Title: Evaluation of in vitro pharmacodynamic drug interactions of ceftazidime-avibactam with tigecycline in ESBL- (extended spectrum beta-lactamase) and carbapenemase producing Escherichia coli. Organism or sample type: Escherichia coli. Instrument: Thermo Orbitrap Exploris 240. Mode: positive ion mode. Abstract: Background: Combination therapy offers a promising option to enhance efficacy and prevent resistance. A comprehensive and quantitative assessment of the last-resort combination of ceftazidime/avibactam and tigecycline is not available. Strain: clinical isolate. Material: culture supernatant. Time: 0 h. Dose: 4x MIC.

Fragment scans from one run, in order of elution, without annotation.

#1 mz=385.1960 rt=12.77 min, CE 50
{"peaks": [[70.0651, 100], [84.0810, 31], [110.0711, 14], [127.0867, 15]]}

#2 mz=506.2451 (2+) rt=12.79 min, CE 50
{"peaks": [[228.4135, 100], [258.9102, 35], [293.1619, 42], [377.6674, 40]]}

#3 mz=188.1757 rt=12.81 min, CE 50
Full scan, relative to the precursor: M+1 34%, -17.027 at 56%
{"peaks": [[60.4291, 15], [68.7483, 14], [72.0806, 100], [86.4709, 15], [100.0760, 64], [128.2346, 16], [129.7712, 14]]}

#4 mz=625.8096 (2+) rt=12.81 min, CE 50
{"peaks": [[228.3777, 37], [228.4285, 100], [301.1868, 20], [603.8151, 30]]}

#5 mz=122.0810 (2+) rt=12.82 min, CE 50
{"peaks": [[56.0495, 15], [57.0529, 30], [58.0369, 16], [70.0650, 100], [71.0681, 9], [76.0941, 10], [84.0806, 48], [105.0740, 45], [130.0858, 18], [228.4173, 69]]}

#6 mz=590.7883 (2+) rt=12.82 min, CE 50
{"peaks": [[127.9997, 5], [228.4091, 100], [228.4408, 17], [295.7831, 5], [358.9375, 6], [556.2205, 5], [1160.7820, 5]]}

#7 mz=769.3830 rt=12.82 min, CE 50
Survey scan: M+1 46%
{"peaks": [[84.0806, 74], [127.0870, 61], [129.1035, 55], [155.0818, 55], [301.1885, 100], [469.2795, 54], [526.2936, 59], [597.3401, 63], [678.9025, 54], [769.3796, 79]]}

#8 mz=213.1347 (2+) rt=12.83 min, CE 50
{"peaks": [[60.0555, 8], [70.0651, 23], [83.0603, 18], [86.0963, 27], [93.0446, 15], [110.0712, 100], [116.0707, 6], [175.1187, 19], [228.4128, 9], [288.2030, 12]]}

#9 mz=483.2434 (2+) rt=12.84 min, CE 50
{"peaks": [[103.1982, 26], [110.0429, 25], [110.0713, 34], [127.0875, 27], [148.1012, 27], [186.4985, 24], [189.0880, 33], [228.4151, 100], [653.3289, 42]]}

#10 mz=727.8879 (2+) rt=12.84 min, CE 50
{"peaks": [[171.0762, 25], [174.9368, 18], [228.3988, 39], [228.4293, 100], [692.8664, 25], [727.8896, 71], [1286.1354, 23]]}

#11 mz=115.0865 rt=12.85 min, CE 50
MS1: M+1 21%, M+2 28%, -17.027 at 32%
{"peaks": [[70.0651, 100], [115.0867, 10]]}

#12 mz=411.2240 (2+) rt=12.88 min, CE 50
{"peaks": [[110.0714, 46], [129.1028, 34], [130.0862, 43], [136.0759, 91], [147.1130, 57], [156.0770, 39], [224.1033, 32], [228.4076, 100], [237.1228, 65], [314.1017, 55]]}

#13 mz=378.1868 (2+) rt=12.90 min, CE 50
{"peaks": [[84.0808, 20], [148.2045, 12], [206.8204, 13], [208.9169, 13], [217.1178, 100], [228.4097, 47], [228.4656, 14]]}

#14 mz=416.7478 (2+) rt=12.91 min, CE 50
{"peaks": [[112.0872, 15], [115.0862, 16], [128.1072, 18], [130.0869, 25], [173.1281, 82], [228.3959, 30], [228.4280, 100], [241.1304, 30], [486.2705, 20], [632.3689, 27]]}

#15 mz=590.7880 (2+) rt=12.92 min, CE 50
{"peaks": [[127.0867, 14], [129.1027, 15], [133.0664, 10], [142.7314, 10], [228.4227, 100], [412.1521, 9]]}

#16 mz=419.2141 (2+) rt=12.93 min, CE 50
{"peaks": [[107.0406, 18], [127.0869, 75], [155.0810, 20], [228.4065, 100], [228.4374, 31], [330.3875, 23], [683.3503, 63], [709.5766, 21]]}

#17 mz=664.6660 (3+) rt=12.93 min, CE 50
{"peaks": [[171.0759, 13], [183.5961, 10], [228.4174, 100], [246.6844, 8], [353.7351, 8], [480.1324, 9], [649.6769, 17], [650.0021, 19], [666.3546, 8], [910.2354, 8]]}

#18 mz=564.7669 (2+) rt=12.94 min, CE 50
{"peaks": [[127.0865, 7], [166.7129, 7], [187.1071, 13], [228.4177, 100], [253.9019, 9], [468.3812, 6], [484.2408, 8], [880.6859, 7]]}

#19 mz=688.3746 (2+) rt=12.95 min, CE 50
{"peaks": [[143.0812, 14], [171.0750, 12], [176.1780, 7], [228.4072, 100], [228.4388, 28], [242.9093, 7], [280.3717, 7], [300.5950, 8], [608.3664, 8], [688.3733, 19]]}

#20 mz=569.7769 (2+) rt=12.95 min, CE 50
{"peaks": [[125.8316, 7], [127.0870, 12], [156.7987, 8], [171.0761, 8], [192.3286, 9], [228.4179, 100], [372.2258, 11], [712.7214, 7], [744.5443, 8], [763.0464, 7]]}

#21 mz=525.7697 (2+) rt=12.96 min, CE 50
{"peaks": [[167.1872, 22], [225.1483, 18], [228.4025, 100], [228.4346, 76]]}

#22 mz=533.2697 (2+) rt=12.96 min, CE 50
{"peaks": [[129.1025, 15], [228.4179, 100], [240.9654, 11], [242.0617, 12], [260.5020, 13], [463.5902, 12], [740.6520, 12], [759.5080, 14], [1012.1814, 11]]}

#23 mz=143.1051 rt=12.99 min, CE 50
{"peaks": [[52.0720, 57], [54.5378, 61], [57.8642, 71], [61.4979, 63], [67.2006, 65], [70.0653, 100], [86.0966, 77]]}

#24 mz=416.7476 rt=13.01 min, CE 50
{"peaks": [[60.0444, 31], [64.7935, 18], [70.0652, 100], [75.6067, 20], [79.3868, 18], [189.3125, 19], [190.6725, 18], [228.4010, 72], [228.4334, 64]]}

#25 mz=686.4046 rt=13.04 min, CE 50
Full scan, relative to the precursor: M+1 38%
{"peaks": [[97.8706, 24], [98.6435, 21], [117.5007, 25], [119.3465, 25], [131.9197, 22], [141.5827, 23], [146.7004, 21], [228.4252, 100], [338.1823, 29]]}

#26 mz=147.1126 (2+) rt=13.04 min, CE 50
{"peaks": [[84.0807, 100], [97.5301, 8], [108.8757, 7], [130.0861, 16], [151.2551, 7], [176.5881, 8], [182.2139, 7], [228.4266, 55]]}

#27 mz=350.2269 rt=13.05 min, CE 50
{"peaks": [[60.0557, 50], [70.0652, 100], [116.0700, 59], [175.1192, 88], [176.1216, 67]]}

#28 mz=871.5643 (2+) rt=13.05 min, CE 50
{"peaks": [[175.1197, 28], [228.4168, 100], [321.9723, 11], [323.4699, 12], [411.6830, 13]]}

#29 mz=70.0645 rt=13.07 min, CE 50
{"peaks": [[41.0385, 1], [43.0541, 1], [68.0495, 1], [70.0650, 100]]}

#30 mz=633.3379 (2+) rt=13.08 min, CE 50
{"peaks": [[214.8896, 13], [228.4179, 100], [249.5023, 13], [405.2279, 27]]}
